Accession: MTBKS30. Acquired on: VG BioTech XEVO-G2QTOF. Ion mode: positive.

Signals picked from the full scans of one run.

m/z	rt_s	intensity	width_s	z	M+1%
97.969	6	9.8e1	3	-	-
97.969	18	1.0e2	3	-	-
141.960	26	6.0e1	3	-	-
141.955	27	4.8e1	8	-	-
97.969	28	1.1e2	5	-	-
68.996	90	6.3e1	10	-	-
139.000	91	6.7e1	8	-	-
111.009	92	7.0e1	6	-	-
91.057	124	4.8e1	2	-	-
163.038	130	4.8e2	5	-	-
135.042	130	1.1e2	1	-	-
163.041	131	3.7e2	3	-	-
145.030	133	5.1e1	4	-	-
120.081	138	6.3e2	4	-	-
118.064	167	2.1e2	3	-	-
146.060	168	4.3e2	4	-	-
147.063	169	2.6e1	3	-	-
297.083	177	5.7e1	2	-	-
691.188	177	1.5e2	2	1	49
89.037	184	1.0e2	7	-	-
135.044	185	6.0e2	6	1	12
355.102	185	4.3e2	6	-	-
163.039	185	1.1e4	6	1	10
145.028	185	1.4e3	6	-	-
117.032	185	4.6e2	5	-	-
117.035	191	9.9e1	2	-	-
145.029	202	1.3e2	5	-	-
163.039	205	1.4e3	4	-	-
117.034	205	1.3e2	5	-	-
117.030	216	3.4e1	2	-	-
91.056	228	1.5e2	3	-	-
303.050	245	4.0e3	3	1	11
509.182	289	3.5e1	2	-	-
779.226	293	7.2e1	1	-	-
777.256	294	1.1e3	3	1	50
217.080	294	2.9e2	1	-	-
778.277	294	1.7e2	3	-	-
621.252	299	7.6e1	2	-	-
510.183	306	1.4e2	5	-	-
451.177	318	1.0e2	5	-	-
591.154	319	9.4e2	4	1	35
493.175	319	1.6e2	6	-	-
494.186	319	9.0e1	5	-	-
500.198	331	5.1e1	4	-	-
625.167	331	3.1e2	4	-	-
509.175	333	1.3e2	5	-	-
481.190	333	4.7e1	4	-	-
625.142	333	1.0e2	7	-	-
607.162	334	6.6e1	7	-	-
527.192	341	1.2e2	9	-	-
528.187	342	8.4e1	1	-	-
529.218	342	4.4e1	2	-	-
509.171	342	2.4e2	2	-	-
512.199	343	1.5e2	2	-	-
511.193	344	2.1e2	4	-	-
511.217	344	9.0e1	2	-	-
530.216	344	5.4e1	2	-	-
465.195	351	1.2e2	2	-	-
465.178	352	9.9e1	4	-	-
483.202	353	1.4e3	7	1	30
171.084	397	9.6e1	1	-	-
509.177	398	5.7e2	2	1	31
527.195	398	7.6e2	2	-	-
493.188	399	3.7e2	2	-	-
149.023	447	2.1e2	4	-	-
105.035	487	4.6e1	2	-	-
104.108	592	6.0e1	2	-	-
83.086	654	3.9e1	3	-	-
95.084	657	4.7e1	6	-	-
99.969	767	8.9e1	5	-	-
97.970	801	2.0e2	7	-	-
141.957	805	7.3e1	7	-	-
97.969	818	2.0e2	4	-	-
141.961	818	8.5e1	6	-	-
97.972	825	1.2e2	5	-	-
141.957	832	1.0e2	5	-	-
100.933	833	5.1e1	5	-	-
141.959	838	6.1e1	5	-	-
97.967	845	1.6e2	8	-	-
141.957	845	1.4e2	5	-	-
141.961	849	5.6e1	7	-	-
97.968	856	1.4e2	7	-	-
141.959	858	8.7e1	4	-	-
97.969	860	9.6e1	6	-	-
141.956	864	5.7e1	3	-	-
97.966	871	1.2e2	4	-	-
141.962	871	5.2e1	3	-	-
96.964	871	3.5e1	5	-	-
141.964	884	5.9e1	3	-	-
141.959	887	9.1e1	5	-	-
